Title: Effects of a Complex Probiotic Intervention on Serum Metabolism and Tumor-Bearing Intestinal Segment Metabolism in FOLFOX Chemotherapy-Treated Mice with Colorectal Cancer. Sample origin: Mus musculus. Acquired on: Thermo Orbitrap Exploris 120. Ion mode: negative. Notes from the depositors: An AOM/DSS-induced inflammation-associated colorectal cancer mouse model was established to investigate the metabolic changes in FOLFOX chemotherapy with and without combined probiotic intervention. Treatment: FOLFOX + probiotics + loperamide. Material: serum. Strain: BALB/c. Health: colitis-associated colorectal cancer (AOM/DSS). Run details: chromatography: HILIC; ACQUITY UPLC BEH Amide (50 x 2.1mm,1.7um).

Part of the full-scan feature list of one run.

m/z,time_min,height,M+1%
238.092,3.03,1.6e5,-
147.946,3.03,1.4e5,-
299.001,3.03,1.3e5,-
465.968,3.03,1.3e5,-
352.212,3.03,1.2e5,-
608.909,3.03,1.2e5,-
151.061,3.03,1.0e5,-
265.074,3.03,1.0e5,-
315.998,3.03,1.0e5,-
413.975,3.03,1.0e5,-
742.775,3.03,9.7e4,-
221.154,3.03,9.3e4,-
262.048,3.03,8.6e4,-
97.977,3.03,8.5e4,-
207.050,3.03,8.3e4,-
149.944,3.03,7.9e4,-
670.835,3.03,7.5e4,-
505.134,3.03,6.2e4,-
145.098,3.03,4.8e4,-
144.066,3.03,4.0e4,-
646.874,3.04,2.0e6,17
187.001,3.04,1.8e6,5
407.986,3.04,1.7e6,-
506.887,3.04,1.6e6,10
505.962,3.04,1.6e6,-
310.933,3.04,1.4e6,7
686.808,3.04,1.4e6,16
588.832,3.04,1.0e6,15
392.879,3.04,9.2e5,5
507.978,3.04,8.3e5,18
603.939,3.04,8.2e5,-
784.785,3.04,7.9e5,21
744.850,3.04,6.6e5,-
142.975,3.04,5.9e5,-
604.863,3.04,5.5e5,-
490.855,3.04,5.5e5,10
114.980,3.04,5.3e5,-
434.946,3.04,4.4e5,-
226.048,3.04,4.2e5,-
701.916,3.04,4.2e5,-
882.762,3.04,4.1e5,25
128.071,3.04,4.0e5,-
336.970,3.04,3.6e5,-
159.965,3.04,3.6e5,-
409.984,3.04,3.5e5,-
507.960,3.04,3.3e5,-
158.969,3.04,3.1e5,-
454.917,3.04,3.0e5,-
606.862,3.04,2.8e5,-
412.956,3.04,2.4e5,-
552.897,3.04,2.3e5,-
980.738,3.04,2.3e5,-
532.923,3.04,2.3e5,-
465.044,3.04,2.2e5,-
982.731,3.04,2.2e5,-
353.208,3.04,2.1e5,-
480.931,3.04,2.0e5,-
510.932,3.04,1.9e5,-
382.954,3.04,1.9e5,-
212.956,3.04,1.7e5,-
436.905,3.04,1.6e5,-
561.929,3.04,1.6e5,-
338.928,3.04,1.6e5,-
99.008,3.04,1.6e5,-
441.973,3.04,1.5e5,-
452.900,3.04,1.4e5,-
391.151,3.04,1.4e5,-
377.209,3.04,1.3e5,-
356.939,3.04,1.3e5,-
644.798,3.04,1.2e5,-
690.810,3.04,1.2e5,-
198.017,3.04,1.2e5,-
453.895,3.04,1.2e5,-
172.985,3.04,1.1e5,-
209.066,3.04,1.1e5,-
379.224,3.04,1.1e5,-
365.975,3.04,1.1e5,-
381.240,3.04,9.8e4,-
494.955,3.04,9.7e4,-
578.908,3.04,9.6e4,-
283.105,3.04,9.4e4,-
840.752,3.04,9.4e4,-
436.945,3.04,8.8e4,-
510.883,3.04,8.6e4,-
396.979,3.04,8.5e4,-
287.051,3.04,8.4e4,-
171.027,3.04,8.0e4,-
132.946,3.04,7.1e4,-
171.006,3.04,6.9e4,-
495.303,3.04,6.9e4,-
223.027,3.04,4.4e4,-
246.980,3.04,4.2e4,-
380.256,3.04,4.0e4,-
267.074,3.05,1.5e6,10
294.118,3.05,1.3e6,12
242.043,3.05,1.1e6,-
294.902,3.05,6.9e5,-
310.009,3.05,5.0e5,-
215.007,3.05,4.2e5,-
301.062,3.05,3.8e5,-
221.030,3.05,3.4e5,-
714.895,3.05,3.3e5,-
196.058,3.05,2.8e5,-
463.952,3.05,2.3e5,-
368.155,3.05,2.3e5,-
137.996,3.05,2.1e5,-
741.851,3.05,2.1e5,-
296.900,3.05,1.5e5,-
271.089,3.05,1.3e5,-
643.874,3.05,1.2e5,-
839.827,3.05,1.1e5,-
490.913,3.05,9.5e4,-
159.029,3.05,9.0e4,-
202.938,3.05,8.8e4,-
545.897,3.05,8.7e4,-
788.765,3.05,8.5e4,-
824.721,3.05,8.0e4,-
103.956,3.05,6.6e4,-
826.717,3.05,6.3e4,-
414.954,3.05,4.9e4,-
148.040,3.05,4.5e4,-
262.092,3.07,1.4e5,-
292.102,3.07,1.0e5,-
170.022,3.07,7.1e4,-
154.061,3.07,6.5e4,-
237.924,3.07,5.6e4,-
689.782,3.07,5.2e4,-
283.067,3.08,4.7e5,-
199.969,3.08,9.5e4,-
154.037,3.08,7.5e4,-
299.098,3.08,5.9e4,-
726.744,3.08,5.9e4,-
381.044,3.08,5.8e4,-
95.025,3.08,4.3e4,-
448.845,3.09,1.3e5,-
252.892,3.09,9.1e4,-
378.240,3.09,8.7e4,-
546.822,3.09,8.5e4,-
283.256,3.09,6.3e4,-
628.767,3.09,5.5e4,-
105.019,3.09,5.4e4,-
352.866,3.09,5.2e4,-
450.843,3.09,5.2e4,-
112.988,3.09,4.6e4,-
160.061,3.09,4.5e4,-
117.954,3.09,4.3e4,-
220.995,3.09,3.7e4,-
165.040,3.09,3.0e4,-
319.227,3.09,2.6e4,-
350.868,3.10,1.5e5,-
123.902,3.10,1.5e5,-
345.227,3.10,1.5e5,-
334.837,3.10,1.0e5,-
125.900,3.10,7.0e4,-
133.050,3.10,6.8e4,-
530.791,3.10,6.4e4,-
132.867,3.10,6.1e4,-
162.982,3.10,4.0e4,-
336.835,3.10,2.9e4,-
193.025,3.10,2.8e4,-
116.035,3.11,5.7e5,4
236.860,3.11,1.2e5,-
158.045,3.11,1.1e5,-
296.098,3.11,8.1e4,-
432.814,3.11,7.0e4,-
103.003,3.11,6.0e4,-
591.807,3.11,4.5e4,-
590.811,3.11,3.1e4,-
434.812,3.11,2.6e4,-
532.790,3.11,2.4e4,-
216.987,3.13,4.2e4,-
493.830,3.13,3.7e4,-
628.825,3.13,2.7e4,-
353.843,3.13,2.7e4,-
451.820,3.13,2.6e4,-
162.939,3.14,4.5e5,-
196.072,3.14,3.1e5,-
572.859,3.14,5.6e4,-
376.905,3.14,5.5e4,-
474.882,3.14,5.3e4,-
334.895,3.14,4.9e4,-
530.848,3.14,4.2e4,-
432.871,3.14,4.1e4,-
495.267,3.14,3.5e4,-
217.029,3.14,2.8e4,-
416.840,3.14,2.5e4,-
477.857,3.14,2.4e4,-
278.928,3.15,4.0e4,-
164.938,3.15,4.0e4,-
395.853,3.15,3.8e4,-
575.834,3.15,2.9e4,-
318.863,3.15,2.8e4,-
379.880,3.15,2.7e4,-
242.051,3.17,3.4e5,7
230.114,3.17,8.0e4,-
163.061,3.17,4.8e4,-
413.167,3.17,4.2e4,-
243.134,3.17,3.9e4,-
188.056,3.17,3.4e4,-
325.088,3.17,3.0e4,-
